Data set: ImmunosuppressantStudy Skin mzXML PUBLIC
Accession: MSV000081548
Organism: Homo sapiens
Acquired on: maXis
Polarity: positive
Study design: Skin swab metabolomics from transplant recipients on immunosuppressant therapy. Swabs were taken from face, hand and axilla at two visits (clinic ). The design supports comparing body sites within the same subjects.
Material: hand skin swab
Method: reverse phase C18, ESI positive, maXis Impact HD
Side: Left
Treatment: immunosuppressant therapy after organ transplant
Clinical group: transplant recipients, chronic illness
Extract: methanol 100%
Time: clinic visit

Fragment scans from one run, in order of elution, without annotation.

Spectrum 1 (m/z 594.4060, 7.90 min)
{"ions": {"89.0596": 0.36, "90.0606": 0.11, "124.0811": 0.12, "133.0859": 1.00, "144.0778": 0.13, "166.0903": 0.17, "175.0989": 0.13, "177.1124": 0.90, "221.1382": 0.19, "239.1463": 0.13, "283.1751": 0.24, "289.1642": 0.12, "333.1880": 0.25, "349.1832": 0.15, "375.1976": 0.11, "377.2141": 0.38, "393.2139": 0.12, "419.2223": 0.17, "421.2409": 0.18, "437.2356": 0.11, "441.3193": 0.11, "469.3470": 0.12, "471.3363": 0.12, "525.2873": 0.15, "527.3901": 0.11, "543.3871": 0.12, "569.3130": 0.12, "570.3167": 0.12}}

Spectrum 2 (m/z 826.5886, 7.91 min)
{"ions": {"89.0607": 0.06, "107.0868": 0.06, "121.1025": 0.06, "131.0625": 0.07, "133.0847": 0.14, "137.0571": 0.06, "150.0700": 0.06, "165.0938": 0.06, "165.1181": 0.06, "175.0986": 0.09, "177.1117": 0.08, "193.1217": 0.08, "194.1248": 0.06, "227.1271": 0.16, "227.1993": 0.08, "243.1244": 0.07, "258.0868": 0.06, "311.2937": 1.00, "312.2973": 0.28, "365.2364": 0.06, "375.3076": 0.06, "437.2423": 0.06, "650.3863": 0.06, "733.5845": 0.07, "812.5551": 0.08, "823.5438": 0.09, "824.4643": 0.08, "824.5395": 0.08}}

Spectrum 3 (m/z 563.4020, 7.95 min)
{"ions": {"89.0596": 0.54, "102.0662": 0.17, "133.0860": 1.00, "177.1121": 0.69, "178.1163": 0.12, "219.1229": 0.10, "221.1378": 0.20, "239.1503": 0.11, "282.2803": 0.42, "283.1752": 0.14, "287.1459": 0.10, "289.1587": 0.10, "299.3004": 0.12, "310.3094": 0.30, "327.1986": 0.10, "327.3324": 0.09, "333.1885": 0.30, "375.1997": 0.15, "377.2151": 0.35, "393.2102": 0.11, "419.2250": 0.13, "421.2418": 0.24, "437.2430": 0.12, "471.3284": 0.11, "481.2629": 0.18, "499.3597": 0.11, "525.2897": 0.12, "529.3746": 0.10}}

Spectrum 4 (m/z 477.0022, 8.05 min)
{"ions": {"89.0634": 0.41, "133.0878": 1.00, "136.0239": 0.32, "177.1115": 0.39, "177.1414": 0.32, "199.1316": 0.32, "229.1887": 0.32, "305.1629": 0.50, "311.3001": 0.33, "331.1712": 0.31, "333.1877": 0.41, "375.2019": 0.31, "377.2094": 0.81, "419.2192": 0.34, "421.2449": 0.63, "465.2675": 0.32, "471.3282": 0.41}}

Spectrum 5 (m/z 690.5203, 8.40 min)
{"ions": {"125.0973": 0.03, "140.0860": 0.03, "153.0941": 0.04, "203.1792": 0.03, "211.0888": 0.06, "227.1289": 0.07, "307.1438": 0.03, "319.2136": 0.03, "347.2230": 0.04, "362.2524": 0.04, "363.2175": 0.04, "397.2163": 0.04, "415.2380": 0.04, "417.2289": 0.03, "419.2372": 0.05, "431.2824": 0.04, "433.2169": 0.03, "463.3277": 0.03, "483.3684": 0.06, "505.3439": 0.04, "554.4356": 0.03, "619.8701": 0.03, "655.4194": 0.03, "686.4409": 0.03, "687.4421": 0.12, "688.4454": 0.09, "688.5217": 0.04, "690.5211": 1.00}}

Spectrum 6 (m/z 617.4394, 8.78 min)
{"ions": {"119.0883": 0.05, "129.1003": 0.04, "153.1253": 0.03, "153.1524": 0.05, "165.0952": 0.06, "181.0930": 0.04, "227.2049": 0.03, "253.2001": 0.05, "256.2354": 0.04, "263.1684": 0.05, "263.2350": 0.05, "275.1628": 0.05, "313.2811": 0.04, "331.1504": 0.11, "332.1514": 0.04, "333.1670": 0.23, "334.1666": 0.06, "335.1888": 0.05, "363.2176": 0.11, "364.2206": 0.04, "392.3331": 0.04, "431.3332": 0.04, "499.3559": 0.04, "559.5515": 0.06, "581.4401": 0.04, "615.4254": 0.15, "615.5760": 0.07, "617.4387": 1.00}}

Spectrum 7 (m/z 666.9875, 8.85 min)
{"ions": {"99.0797": 0.34, "115.1102": 0.41, "116.1143": 0.26, "117.0903": 0.50, "123.0520": 0.24, "123.0785": 0.30, "134.1077": 0.36, "147.1206": 0.36, "151.1120": 0.32, "171.1374": 0.30, "173.1529": 1.00, "185.1532": 0.30, "199.1750": 0.30, "221.1513": 0.27, "231.1986": 0.24, "233.1754": 0.34, "279.1595": 0.24, "311.2178": 0.25, "343.2213": 0.25, "348.1410": 0.24, "371.2450": 0.42, "385.1944": 0.28, "407.2118": 0.26, "621.4164": 0.33, "649.5286": 0.24, "663.4728": 0.39, "664.4771": 0.42, "665.4874": 0.49}}

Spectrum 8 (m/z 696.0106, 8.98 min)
{"ions": {"95.0845": 0.27, "109.0705": 0.27, "111.0805": 0.28, "115.1112": 0.65, "117.0920": 0.68, "149.0999": 0.26, "151.1131": 0.42, "173.1530": 0.91, "175.1324": 1.00, "184.1031": 0.28, "231.1463": 0.30, "231.1969": 0.56, "233.1760": 0.36, "265.1442": 0.28, "295.1545": 0.31, "313.2675": 0.29, "359.2241": 0.31, "361.2344": 0.28, "369.2583": 0.37, "371.2487": 0.33, "377.2326": 0.43, "415.2751": 0.37, "416.2909": 0.29, "429.2816": 0.58, "447.3003": 0.29, "487.3263": 0.43, "693.5005": 0.39, "694.4932": 0.41}}

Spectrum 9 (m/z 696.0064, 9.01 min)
{"ions": {"107.0853": 0.39, "111.0777": 0.47, "115.1106": 0.95, "117.0879": 0.57, "121.1000": 0.47, "137.0940": 0.71, "151.1120": 0.72, "157.1220": 0.45, "169.0933": 0.37, "173.1541": 1.00, "184.0885": 0.47, "207.1363": 0.39, "211.0972": 0.39, "231.1337": 0.46, "233.1715": 0.73, "311.3011": 0.37, "317.2170": 0.41, "369.2292": 0.45, "371.2390": 0.46, "377.2278": 0.64, "429.2837": 0.46, "445.3099": 0.43, "485.3578": 0.46, "543.3897": 0.40, "630.4381": 0.39, "690.9577": 0.45, "693.4730": 1.00, "693.5287": 0.58}}

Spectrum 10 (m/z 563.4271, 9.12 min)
{"ions": {"123.0740": 0.03, "145.1104": 0.03, "149.1351": 0.02, "165.0873": 0.03, "178.0969": 0.03, "179.0709": 0.03, "185.1523": 0.04, "249.1433": 0.02, "253.1521": 0.03, "267.2668": 0.02, "270.2958": 0.03, "277.1637": 0.03, "279.1631": 0.04, "280.1519": 0.02, "282.2778": 0.03, "309.3195": 0.03, "311.3129": 0.02, "395.2211": 0.03, "435.1916": 0.03, "475.3772": 0.03, "503.3781": 0.02, "515.3169": 0.03, "560.3890": 0.02, "560.4489": 0.02, "561.3339": 0.02, "561.4191": 0.08, "563.4273": 1.00}}

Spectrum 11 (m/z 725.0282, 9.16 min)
{"ions": {"100.1089": 0.27, "115.1110": 0.59, "117.0903": 0.31, "118.0932": 0.46, "131.0852": 0.37, "133.0826": 0.36, "167.1053": 0.24, "171.1384": 0.36, "173.1529": 1.00, "174.1579": 0.29, "175.1327": 0.22, "183.0991": 0.23, "231.1952": 0.68, "233.1717": 0.38, "247.1332": 0.22, "277.1950": 0.24, "289.2328": 0.28, "294.1325": 0.65, "313.1977": 0.27, "429.2788": 0.39, "443.2823": 0.23, "445.3078": 0.24, "469.2932": 0.47, "471.2770": 0.36, "545.3582": 0.27, "679.4746": 0.34, "685.4291": 0.26, "721.5134": 0.33}}

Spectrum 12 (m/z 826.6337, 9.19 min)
{"ions": {"109.1028": 0.04, "123.1163": 0.04, "133.0865": 0.08, "157.1211": 0.05, "207.1357": 0.05, "211.0954": 0.04, "223.1368": 0.04, "227.2016": 0.79, "228.2068": 0.35, "229.1986": 0.05, "255.2319": 1.00, "256.2345": 0.22, "271.2286": 0.05, "275.2002": 0.06, "283.2650": 0.09, "301.1810": 0.05, "311.2936": 0.06, "375.2043": 0.04, "388.3243": 0.05, "529.3809": 0.04, "541.3060": 0.05, "569.3568": 0.04, "587.4507": 0.04, "727.5030": 0.04, "767.6514": 0.04, "823.2299": 0.04, "823.5923": 0.05, "824.6455": 0.11}}

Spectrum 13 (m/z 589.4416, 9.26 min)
{"ions": {"101.0697": 0.08, "107.0848": 0.04, "157.0883": 0.06, "175.1039": 0.06, "183.1688": 0.07, "193.0858": 0.04, "227.2054": 0.06, "240.2426": 0.05, "247.0900": 0.05, "249.1097": 0.10, "251.0952": 0.05, "263.1184": 0.05, "275.1249": 0.15, "284.7324": 0.06, "301.9584": 0.05, "302.1764": 0.05, "303.1742": 0.05, "311.1983": 0.06, "338.2759": 0.05, "347.2231": 0.06, "348.2210": 0.06, "467.2903": 0.05, "531.4232": 0.05, "587.3211": 0.06, "587.4324": 0.12, "587.4725": 0.13, "587.5439": 0.06, "589.4418": 1.00}}

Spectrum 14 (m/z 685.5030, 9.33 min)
{"ions": {"137.0970": 0.07, "151.1111": 0.06, "153.0950": 0.06, "177.1082": 0.07, "179.1068": 0.06, "195.1003": 0.07, "197.1334": 0.10, "225.0401": 0.05, "253.1771": 0.05, "317.1729": 0.14, "318.1810": 0.06, "347.2193": 0.32, "348.2198": 0.06, "356.0735": 0.05, "375.2187": 0.06, "375.2504": 0.06, "385.2358": 0.06, "399.2160": 0.12, "401.2316": 1.00, "402.2324": 0.33, "403.2383": 0.05, "427.2796": 0.06, "429.2606": 0.08, "431.2780": 0.12, "607.3998": 0.06, "682.5602": 0.09, "683.4919": 0.13, "685.5015": 0.64}}

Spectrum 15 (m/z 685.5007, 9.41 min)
{"ions": {"97.0660": 0.04, "99.0439": 0.05, "123.1226": 0.05, "151.1156": 0.07, "153.0958": 0.05, "174.0830": 0.04, "183.1366": 0.04, "185.1532": 0.09, "249.1481": 0.05, "281.2476": 0.10, "291.1530": 0.05, "317.1738": 0.07, "343.1873": 0.05, "345.2043": 0.09, "347.2165": 0.19, "373.1923": 0.05, "374.2054": 0.04, "377.2364": 0.06, "383.1983": 0.04, "401.2303": 1.00, "401.3540": 0.04, "402.2341": 0.39, "403.2391": 0.05, "431.2746": 0.10, "682.5575": 0.11, "683.4743": 0.16, "683.5118": 0.10, "685.5005": 0.66}}

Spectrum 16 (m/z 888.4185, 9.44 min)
{"ions": {"89.0589": 0.55, "115.0771": 0.17, "119.0507": 0.74, "133.0858": 0.65, "145.0674": 0.32, "147.0477": 1.00, "159.0993": 0.42, "163.0779": 0.53, "167.0555": 0.23, "177.1149": 0.31, "189.0950": 0.35, "191.0725": 0.35, "207.1042": 0.85, "208.1070": 0.20, "221.1422": 0.21, "223.0627": 0.19, "225.0411": 0.19, "226.0371": 0.14, "239.0923": 0.39, "251.1303": 0.77, "295.1515": 0.15, "299.0612": 0.23, "301.0634": 0.16, "339.1854": 0.15, "355.0684": 0.29, "885.3898": 0.14, "885.6396": 0.54, "886.6461": 0.16}}

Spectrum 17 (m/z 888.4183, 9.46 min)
{"ions": {"89.0598": 0.51, "115.0756": 0.35, "119.0524": 0.75, "133.0847": 0.84, "134.0894": 0.20, "145.0675": 0.21, "147.0473": 0.81, "159.1030": 0.17, "163.0780": 0.68, "164.0830": 0.24, "165.0588": 0.40, "167.0551": 0.42, "177.1139": 0.33, "189.0955": 0.45, "207.1039": 1.00, "208.1060": 0.21, "221.0849": 0.17, "221.1432": 0.18, "225.0431": 0.18, "233.1218": 0.21, "239.0930": 0.67, "249.1513": 0.18, "251.1301": 0.51, "299.0611": 0.18, "355.0678": 0.28, "427.2309": 0.18, "885.6342": 0.28, "885.8587": 0.25}}

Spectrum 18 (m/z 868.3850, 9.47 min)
{"ions": {"77.0072": 0.18, "89.0590": 0.71, "119.0516": 0.88, "133.0856": 0.96, "145.0701": 0.25, "147.0472": 1.00, "159.1002": 0.26, "163.0788": 0.52, "164.0811": 0.35, "167.0546": 0.31, "177.1133": 0.35, "189.0928": 0.29, "207.1043": 0.71, "225.0409": 0.26, "233.1207": 0.19, "234.1215": 0.21, "235.1720": 0.20, "239.0960": 0.26, "251.1292": 0.51, "295.1572": 0.18, "299.0630": 0.26, "300.0608": 0.30, "321.1367": 0.21, "355.0686": 0.24, "527.3303": 0.21, "864.5803": 0.21, "865.0979": 0.21, "865.5900": 0.50}}

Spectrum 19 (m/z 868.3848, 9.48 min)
{"ions": {"89.0594": 0.28, "119.0520": 0.77, "121.0313": 0.14, "131.0699": 0.13, "133.0859": 0.89, "145.0656": 0.22, "147.0474": 0.55, "159.1003": 0.17, "163.0778": 0.53, "167.0571": 0.23, "177.1105": 0.29, "187.1163": 0.17, "189.0957": 0.21, "191.0760": 0.17, "207.1041": 1.00, "221.1366": 0.15, "225.0434": 0.20, "233.1169": 0.29, "239.0938": 0.25, "251.1287": 0.46, "252.1336": 0.12, "265.1644": 0.14, "295.1573": 0.14, "299.0632": 0.24, "355.0688": 0.21, "383.2093": 0.13, "865.0945": 0.16, "865.5930": 0.15}}

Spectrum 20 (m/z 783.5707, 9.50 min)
{"ions": {"87.0398": 0.21, "95.0495": 0.19, "115.1100": 0.33, "117.0893": 0.20, "124.0860": 0.20, "125.0946": 0.21, "144.1162": 0.21, "173.1537": 1.00, "189.1484": 0.25, "231.1951": 0.35, "233.1697": 0.37, "263.1628": 0.20, "279.1927": 0.20, "289.2344": 0.23, "292.1960": 0.19, "311.2836": 0.20, "315.1868": 0.20, "361.2353": 0.23, "430.2787": 0.28, "443.2745": 0.25, "499.3300": 0.20, "627.4468": 0.20, "659.4491": 0.21, "745.5563": 0.20, "780.6768": 0.24, "781.4312": 0.27, "781.5771": 0.49, "783.5793": 0.50}}

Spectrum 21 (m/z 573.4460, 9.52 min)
{"ions": {"133.1001": 0.04, "233.1144": 1.00, "234.1188": 0.11, "251.1234": 0.06, "261.1430": 0.13, "263.1565": 0.05, "264.1588": 0.05, "291.1926": 0.08, "573.4430": 0.35}}

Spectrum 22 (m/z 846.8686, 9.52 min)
{"ions": {"89.0595": 0.38, "90.0610": 0.25, "115.0751": 0.24, "119.0506": 0.80, "124.0876": 0.17, "133.0872": 1.00, "145.0700": 0.27, "147.0483": 0.88, "163.0779": 0.49, "165.0593": 0.19, "167.0541": 0.38, "177.1117": 0.45, "189.0935": 0.45, "207.1057": 0.87, "209.1024": 0.19, "225.0390": 0.26, "233.1093": 0.33, "239.0925": 0.49, "251.1306": 0.33, "253.1438": 0.19, "283.2536": 0.17, "299.0569": 0.26, "319.2266": 0.18, "359.0342": 0.18, "504.1088": 0.18, "843.5986": 0.57, "844.5480": 0.35, "844.6140": 0.32}}

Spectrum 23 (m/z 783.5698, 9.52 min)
{"ions": {"87.0421": 0.78, "115.1082": 0.49, "117.0913": 0.47, "167.1065": 0.36, "173.0964": 0.34, "173.1526": 0.98, "233.1743": 0.34, "249.1486": 0.37, "281.1373": 0.41, "283.2012": 0.34, "289.2423": 0.38, "292.1926": 0.33, "319.1879": 0.43, "373.1876": 0.34, "394.2705": 0.33, "415.2345": 0.35, "443.2794": 0.35, "445.2838": 0.34, "473.2822": 0.59, "499.3409": 0.34, "501.2877": 1.00, "715.5353": 0.53, "716.5504": 0.50, "735.5145": 0.55, "780.5821": 0.50, "781.3835": 0.40, "781.5336": 0.45, "781.5872": 0.70}}

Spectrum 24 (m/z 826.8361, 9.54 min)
{"ions": {"89.0604": 0.15, "95.0340": 0.10, "119.0488": 0.11, "133.0860": 0.23, "145.0682": 0.10, "147.0499": 0.15, "149.0443": 0.10, "151.0715": 0.10, "163.0754": 0.22, "177.1130": 0.11, "202.1070": 0.10, "207.1011": 0.32, "227.1937": 0.13, "235.1282": 0.11, "252.1324": 0.11, "255.2299": 0.11, "299.0629": 0.10, "348.2255": 0.10, "361.0280": 0.11, "505.3415": 0.10, "543.3358": 0.11, "545.3373": 0.12, "751.7412": 0.13, "824.5613": 0.10, "824.6114": 0.11, "824.6714": 0.12, "824.9557": 0.11, "826.8371": 1.00}}

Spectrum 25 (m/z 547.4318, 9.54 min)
{"ions": {"217.1210": 0.04, "263.1615": 1.00, "264.1646": 0.21, "547.4301": 0.15}}

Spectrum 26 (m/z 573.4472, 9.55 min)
{"ions": {"81.0350": 0.05, "99.0793": 0.07, "124.0877": 0.11, "139.1443": 0.06, "145.1030": 0.05, "197.0756": 0.10, "209.0768": 0.06, "231.0968": 0.10, "233.1148": 1.00, "234.1172": 0.35, "235.1233": 0.07, "251.1244": 0.13, "252.1356": 0.06, "253.1295": 0.06, "257.1054": 0.05, "261.1467": 0.10, "262.1471": 0.05, "263.1326": 0.06, "263.1610": 0.64, "264.1657": 0.07, "265.1827": 0.05, "269.2682": 0.05, "283.2608": 0.06, "291.1903": 0.28, "454.4130": 0.05, "570.5173": 0.05, "571.4370": 0.05, "573.4435": 0.33}}

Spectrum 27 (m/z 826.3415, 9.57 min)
{"ions": {"89.0594": 0.34, "119.0539": 0.28, "125.0959": 0.23, "133.0868": 0.43, "139.0742": 0.14, "145.0681": 0.26, "147.0463": 0.17, "149.0444": 0.14, "163.0784": 0.25, "165.0502": 0.14, "167.0563": 0.18, "189.0921": 0.22, "191.0699": 0.14, "207.1028": 0.33, "224.1226": 0.14, "239.0924": 0.30, "301.2039": 0.15, "411.3687": 0.14, "413.2814": 0.19, "485.2867": 0.22, "487.2993": 0.15, "515.3348": 0.17, "570.3448": 0.17, "686.8027": 0.16, "823.5527": 0.15, "823.8552": 0.17, "824.6293": 0.15, "826.3387": 1.00}}

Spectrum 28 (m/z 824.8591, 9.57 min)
{"ions": {"89.0591": 0.35, "119.0517": 0.98, "133.0858": 1.00, "145.0685": 0.39, "147.0466": 0.77, "151.1124": 0.45, "159.1122": 0.31, "163.0777": 0.92, "167.0541": 0.34, "171.1131": 0.31, "183.1003": 0.29, "189.0942": 0.51, "207.1028": 0.91, "208.0301": 0.34, "208.1056": 0.32, "239.0932": 0.80, "251.1324": 0.68, "252.1286": 0.40, "295.1618": 0.32, "299.0615": 0.34, "314.1557": 0.29, "383.2245": 0.29, "485.2916": 0.32, "489.3611": 0.32, "569.3529": 0.32, "821.5500": 0.29, "821.6269": 0.47, "822.5458": 0.53}}

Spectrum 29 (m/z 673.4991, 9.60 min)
{"ions": {"115.0738": 0.08, "147.1204": 0.10, "227.1993": 0.16, "228.2055": 0.08, "259.1695": 0.09, "283.2604": 0.16, "308.2645": 0.07, "331.1416": 0.08, "333.1666": 0.58, "334.1692": 0.12, "345.1999": 0.07, "345.2387": 0.16, "347.2157": 0.10, "359.2193": 0.07, "361.1969": 0.13, "361.2346": 0.17, "362.2284": 0.11, "363.2130": 0.07, "386.2386": 0.08, "387.2414": 0.09, "389.2298": 0.09, "391.2415": 0.07, "473.1670": 0.07, "670.5103": 0.10, "671.4793": 0.17, "671.5132": 0.10, "671.5698": 0.11, "673.5007": 1.00}}

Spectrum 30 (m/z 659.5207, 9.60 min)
{"ions": {"107.0847": 0.06, "161.1324": 0.06, "175.1379": 0.06, "180.1143": 0.06, "223.1301": 0.06, "259.1663": 0.08, "283.2679": 0.08, "291.1571": 0.06, "309.2770": 0.14, "311.2873": 0.07, "317.1721": 0.17, "319.1853": 0.12, "320.1901": 0.09, "321.1687": 0.09, "329.2458": 0.06, "331.2252": 0.12, "345.2065": 0.12, "345.2348": 0.14, "347.2187": 1.00, "348.2218": 0.22, "361.2372": 0.10, "362.2323": 0.10, "373.2337": 0.09, "447.2946": 0.06, "517.4114": 0.06, "657.4976": 0.21, "657.5814": 0.12, "659.5156": 0.30}}

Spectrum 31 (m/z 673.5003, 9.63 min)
{"ions": {"199.0978": 0.10, "261.1469": 0.09, "277.1724": 0.08, "283.2617": 0.15, "317.1690": 0.07, "331.1523": 0.10, "333.1673": 0.18, "335.1817": 0.23, "336.1914": 0.07, "341.1865": 0.09, "345.2398": 0.18, "347.2194": 0.15, "359.1835": 0.09, "359.2245": 0.09, "361.2010": 0.13, "361.2289": 0.22, "362.2392": 0.09, "363.2145": 0.09, "369.1830": 0.10, "386.2332": 0.09, "389.2305": 0.08, "413.2738": 0.07, "639.4674": 0.08, "670.4301": 0.07, "670.9731": 0.08, "671.4866": 0.17, "671.5750": 0.15, "673.4989": 1.00}}

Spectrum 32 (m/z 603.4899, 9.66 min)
{"ions": {"133.1017": 0.05, "261.1458": 0.60, "262.1490": 0.10, "263.1621": 1.00, "264.1644": 0.12, "265.1673": 0.05, "266.1679": 0.03, "279.1604": 0.03, "311.2964": 0.03, "347.1572": 0.04, "347.2180": 0.30, "348.2249": 0.07, "601.4785": 0.29, "603.4934": 0.20}}

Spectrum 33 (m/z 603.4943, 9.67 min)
{"ions": {"151.0787": 0.06, "181.1209": 0.03, "227.1992": 0.04, "261.1458": 0.86, "262.1492": 0.20, "263.1622": 1.00, "264.1647": 0.16, "276.1620": 0.05, "283.2663": 0.10, "291.1612": 0.04, "311.2934": 0.03, "319.1942": 0.04, "328.2607": 0.04, "347.2191": 0.17, "348.2215": 0.06, "429.2882": 0.05, "601.4770": 0.25, "603.4943": 0.32}}

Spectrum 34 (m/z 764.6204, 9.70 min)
{"ions": {"123.0423": 0.11, "165.1260": 0.12, "171.1096": 0.14, "179.1091": 0.09, "195.1017": 0.14, "199.0954": 0.09, "199.1710": 0.10, "207.1007": 0.09, "207.1372": 0.10, "223.1409": 0.13, "227.2002": 1.00, "233.1587": 0.09, "255.2308": 0.27, "267.1591": 0.10, "277.1772": 0.09, "283.2630": 0.90, "284.2669": 0.21, "295.1549": 0.10, "307.1894": 0.11, "345.2061": 0.11, "351.2149": 0.10, "427.2784": 0.10, "445.2973": 0.16, "446.2870": 0.10, "760.7975": 0.13, "761.3004": 0.13, "761.5652": 0.15, "762.5869": 0.17}}

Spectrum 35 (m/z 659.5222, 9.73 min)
{"ions": {"79.0470": 0.06, "108.0847": 0.08, "133.0767": 0.06, "135.0782": 0.07, "139.1050": 0.06, "149.1002": 0.10, "163.1163": 0.06, "167.1462": 0.06, "205.1000": 0.08, "217.1036": 0.06, "259.1656": 0.08, "268.1236": 0.06, "283.2615": 0.07, "309.2813": 0.18, "310.2828": 0.07, "317.1737": 0.12, "329.1725": 0.06, "345.2035": 0.17, "346.2033": 0.11, "347.2216": 1.00, "348.2254": 0.28, "349.2009": 0.06, "361.2336": 0.44, "362.2333": 0.06, "375.2582": 0.09, "493.0748": 0.07, "657.5048": 0.11, "659.5219": 0.54}}

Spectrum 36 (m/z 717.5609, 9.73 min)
{"ions": {"133.0890": 0.12, "144.1146": 0.11, "151.1505": 0.10, "166.1077": 0.13, "207.1370": 0.10, "227.2022": 0.39, "228.2048": 0.11, "233.1161": 0.16, "255.2293": 0.16, "283.1759": 0.11, "283.2662": 0.33, "317.1750": 0.10, "377.2305": 0.14, "401.2294": 0.21, "402.2321": 0.37, "403.2473": 0.10, "405.2738": 0.12, "431.2739": 0.28, "432.2814": 0.15, "433.2891": 0.22, "434.2961": 0.15, "643.5062": 0.10, "645.7440": 0.10, "714.5322": 0.31, "715.4561": 0.12, "715.5460": 0.64, "715.6465": 0.09, "717.5605": 1.00}}

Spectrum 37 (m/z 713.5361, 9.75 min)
{"ions": {"105.0689": 0.03, "133.0995": 0.04, "145.0960": 0.03, "151.1103": 0.09, "169.1062": 0.04, "193.1333": 0.04, "195.1387": 0.07, "253.1371": 0.07, "261.1480": 0.03, "278.1484": 0.04, "309.1334": 0.03, "310.2829": 0.03, "311.2893": 0.04, "329.1629": 0.04, "359.2196": 0.06, "375.2505": 0.03, "383.1617": 0.05, "399.2158": 0.05, "401.2308": 1.00, "402.2353": 0.22, "403.2460": 0.08, "427.2883": 0.04, "429.2718": 0.09, "431.2734": 0.19, "432.2819": 0.05, "710.4174": 0.03, "711.5375": 0.06, "713.5317": 0.61}}

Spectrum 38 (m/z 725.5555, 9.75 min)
{"ions": {"87.0448": 0.07, "115.0806": 0.07, "149.0937": 0.09, "167.1062": 0.10, "171.1400": 0.08, "189.1284": 0.08, "201.1748": 0.07, "207.1426": 0.07, "227.1649": 0.07, "235.1243": 0.07, "237.1489": 0.09, "245.1550": 0.10, "249.1512": 0.08, "251.1702": 0.07, "283.2635": 0.07, "361.2404": 0.09, "385.2263": 0.13, "401.2318": 0.13, "411.3642": 0.07, "413.2668": 0.12, "415.2791": 0.09, "417.2227": 0.11, "439.3447": 0.07, "443.2870": 0.12, "447.2861": 0.10, "722.5750": 0.09, "723.5497": 0.07, "725.5565": 1.00}}

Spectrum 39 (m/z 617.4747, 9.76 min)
{"ions": {"124.0928": 0.06, "126.0974": 0.07, "137.0971": 0.06, "145.0845": 0.07, "157.1786": 0.09, "179.0688": 0.07, "179.1008": 0.06, "193.1195": 0.06, "197.0161": 0.06, "236.1300": 0.06, "249.1159": 0.06, "261.1420": 0.06, "277.1445": 0.11, "278.1982": 0.11, "279.1596": 0.11, "297.2850": 0.06, "309.2823": 0.09, "331.2188": 0.09, "333.2033": 0.08, "334.2089": 0.07, "347.2204": 0.35, "348.2242": 0.09, "362.2379": 0.07, "379.2269": 0.06, "614.4662": 0.06, "615.4651": 0.14, "615.5927": 0.08, "617.4770": 1.00}}

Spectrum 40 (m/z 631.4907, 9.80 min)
{"ions": {"139.1100": 0.03, "167.0744": 0.03, "187.1447": 0.04, "217.1011": 0.03, "223.1015": 0.03, "227.1998": 0.14, "233.0792": 0.07, "255.2319": 0.24, "263.1606": 0.03, "265.1897": 0.03, "269.2485": 0.08, "283.2632": 0.25, "284.2691": 0.06, "293.1751": 0.07, "301.1849": 0.03, "305.1761": 0.03, "317.1769": 0.07, "319.1872": 0.11, "321.2439": 0.04, "337.2159": 0.04, "345.2047": 0.06, "345.2345": 0.04, "347.1652": 0.04, "347.2208": 1.00, "348.2217": 0.12, "629.4731": 0.06, "629.5197": 0.06, "631.4922": 0.23}}

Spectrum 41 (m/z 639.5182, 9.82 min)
{"ions": {"87.0438": 0.06, "113.0602": 0.05, "123.1276": 0.06, "125.0954": 0.05, "157.1049": 0.05, "179.1124": 0.05, "181.0882": 0.06, "191.1048": 0.04, "207.0988": 0.05, "207.1361": 0.05, "221.1604": 0.07, "233.0345": 0.05, "277.1765": 0.07, "283.2665": 0.08, "284.2632": 0.07, "291.2219": 0.05, "311.2936": 0.10, "312.2978": 0.05, "327.2002": 0.07, "329.2119": 0.06, "330.2053": 0.05, "347.2271": 0.05, "359.3258": 0.05, "390.2739": 0.05, "636.6181": 0.05, "637.4857": 0.07, "637.5374": 0.08, "639.5150": 1.00}}

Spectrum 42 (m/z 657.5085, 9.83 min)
{"ions": {"93.0720": 0.08, "96.0898": 0.04, "131.0905": 0.03, "151.1120": 0.05, "184.1006": 0.04, "283.2643": 0.07, "293.1385": 0.05, "309.2851": 0.05, "315.1588": 0.04, "316.1587": 0.03, "317.1732": 1.00, "318.1757": 0.18, "319.1890": 0.04, "333.2005": 0.05, "337.2811": 0.04, "339.0361": 0.03, "343.2224": 0.04, "345.2074": 0.05, "347.2224": 0.11, "348.2177": 0.04, "359.2250": 0.05, "361.2364": 0.20, "362.2355": 0.08, "371.2189": 0.04, "375.2491": 0.04, "655.3643": 0.05, "655.5220": 0.14, "657.5065": 0.35}}

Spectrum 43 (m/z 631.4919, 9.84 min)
{"ions": {"255.2298": 0.04, "275.1263": 0.04, "283.2619": 0.07, "284.2685": 0.04, "291.1586": 0.04, "293.1705": 0.04, "319.1902": 0.07, "321.2067": 0.03, "345.2462": 0.05, "346.2437": 0.05, "347.1688": 0.03, "347.2210": 1.00, "348.2238": 0.09, "412.3655": 0.06, "629.4312": 0.03, "629.4875": 0.07, "629.5059": 0.07, "631.4910": 0.17}}

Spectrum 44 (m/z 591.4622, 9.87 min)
{"ions": {"87.0408": 0.07, "107.0831": 0.07, "111.8985": 0.07, "138.0667": 0.08, "163.0982": 0.08, "180.1151": 0.09, "181.0931": 0.07, "191.1130": 0.07, "193.0837": 0.07, "209.0809": 0.09, "217.1195": 0.08, "223.0925": 0.07, "255.2345": 0.11, "256.2296": 0.08, "270.2380": 0.07, "279.1260": 0.07, "287.1074": 0.08, "307.1900": 0.07, "310.3113": 0.07, "327.3423": 0.07, "447.1940": 0.07, "539.1102": 0.08, "588.5577": 0.10, "589.3483": 0.13, "589.4321": 0.11, "589.4761": 0.10, "589.5540": 0.09, "591.4626": 1.00}}

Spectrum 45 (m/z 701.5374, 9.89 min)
{"ions": {"87.0440": 0.14, "155.1775": 0.13, "220.2190": 0.14, "245.1530": 0.13, "281.2454": 0.11, "291.2178": 0.12, "295.9012": 0.11, "333.1589": 0.16, "348.2157": 0.17, "359.2268": 0.13, "361.1965": 0.18, "361.2359": 0.44, "362.2063": 0.23, "362.2431": 0.13, "377.2307": 0.13, "387.2103": 0.11, "389.2301": 0.11, "398.3477": 0.11, "401.2292": 0.14, "402.2338": 0.11, "413.2787": 0.11, "415.2798": 0.15, "698.4523": 0.21, "698.5592": 0.17, "698.9481": 0.13, "699.5154": 0.16, "699.5579": 0.34, "701.5303": 1.00}}
